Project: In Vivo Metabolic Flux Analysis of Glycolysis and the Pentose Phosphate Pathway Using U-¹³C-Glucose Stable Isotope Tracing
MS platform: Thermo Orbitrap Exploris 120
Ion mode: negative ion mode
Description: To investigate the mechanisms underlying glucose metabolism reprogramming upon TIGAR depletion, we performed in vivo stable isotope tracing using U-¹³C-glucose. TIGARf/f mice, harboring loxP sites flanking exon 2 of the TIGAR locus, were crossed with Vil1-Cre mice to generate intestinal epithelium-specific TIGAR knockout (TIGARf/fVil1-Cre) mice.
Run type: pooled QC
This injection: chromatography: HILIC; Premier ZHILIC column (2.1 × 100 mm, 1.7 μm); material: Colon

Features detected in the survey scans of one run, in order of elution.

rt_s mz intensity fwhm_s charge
204 255.8222 1.1e5 4 -
204 263.8894 3.1e4 2 -
204 219.9502 3.0e4 2 -
204 302.0730 8.4e4 4 -
204 192.9589 7.3e4 3 -
204 261.8925 5.0e4 2 -
204 154.8500 2.9e4 3 -
204 156.8472 2.8e4 3 -
205 290.9450 8.6e4 2 -
205 176.9811 4.2e4 3 -
205 211.9294 3.8e4 5 -
205 194.9556 2.8e4 3 -
205 201.0255 3.0e5 6 1
205 270.1347 7.3e4 6 1
205 174.9925 3.0e4 5 -
206 154.9474 2.9e5 2 -
206 234.9758 2.4e5 6 -
206 172.9580 2.2e5 3 -
206 196.9943 1.3e5 2 -
206 232.9248 1.0e5 3 -
206 236.9711 8.8e4 6 -
206 256.9608 4.2e4 3 -
206 187.0724 1.2e5 2 -
206 298.1296 1.1e5 2 1
206 223.0283 9.7e4 5 -
206 283.1036 8.7e4 2 -
206 256.0591 8.3e4 2 -
206 181.0718 8.0e4 2 -
206 178.9837 6.0e4 2 -
206 192.9550 5.5e4 2 -
206 235.1215 5.2e4 2 -
206 211.0823 5.0e4 2 -
206 191.9838 4.5e4 5 -
206 249.1496 4.0e4 2 -
206 287.9942 3.9e4 2 -
206 281.1396 3.9e4 3 -
206 222.9533 3.8e4 2 -
206 165.9790 3.3e4 2 -
206 152.9959 2.9e4 2 -
206 369.9150 2.6e4 2 -
207 351.1214 4.3e4 2 -
207 282.9990 3.8e4 3 -
207 215.1402 3.7e4 2 -
208 240.9523 3.6e4 4 -
209 203.0869 9.3e4 5 -
209 299.0022 3.2e4 7 -
209 187.0015 4.8e4 9 -
209 202.0788 1.7e5 5 1
209 161.0218 1.1e5 3 -
209 160.0378 9.6e4 3 -
209 201.0708 5.2e4 5 -
209 216.0819 3.9e4 2 -
209 250.9758 3.6e4 3 -
209 227.0742 3.3e4 3 -
209 258.9635 3.3e4 3 -
209 217.0660 3.2e4 2 -
209 231.0687 3.1e4 2 -
209 159.0419 2.9e4 3 -
210 160.0263 2.6e4 3 -
211 152.9958 4.0e4 3 -
213 238.9939 1.8e5 11 1
214 163.0611 7.8e4 4 1
214 223.0823 6.7e4 3 1
214 391.1528 2.8e4 5 1
214 195.0445 2.7e5 3 1
214 187.1088 7.0e4 7 -
214 351.1216 6.0e4 5 1
214 159.9654 5.6e4 18 -
214 227.1401 3.7e4 3 -
215 253.1445 1.2e5 6 -
215 159.0775 5.6e4 4 -
215 222.0303 5.5e4 4 -
215 191.9838 4.2e4 7 -
215 225.0979 4.0e4 4 1
215 325.1144 3.6e4 3 -
215 265.0748 3.5e4 5 -
215 247.0823 3.2e4 3 -
215 186.0174 2.8e4 3 -
215 235.9735 3.0e5 8 1
215 151.0183 1.2e5 3 1
215 293.1758 1.0e5 17 1
215 219.0986 7.4e4 3 -
215 254.1398 5.8e4 15 1
215 190.1084 5.7e4 5 1
215 181.0717 5.4e4 5 1
215 262.0932 5.2e4 4 1
215 164.0928 4.8e4 5 -
215 236.1054 4.4e4 17 1
215 215.1037 4.4e4 5 1
215 287.9942 4.3e4 5 1
215 323.0443 3.7e4 4 1
215 172.0979 3.2e4 5 -
215 341.0549 2.7e4 4 1
216 298.1295 1.3e5 12 1
216 270.1347 7.9e4 17 -
216 235.1214 5.7e4 6 1
216 192.9551 5.0e4 5 -
216 281.1395 4.8e4 11 1
216 222.9532 3.4e4 5 -
216 266.0894 3.1e4 19 1
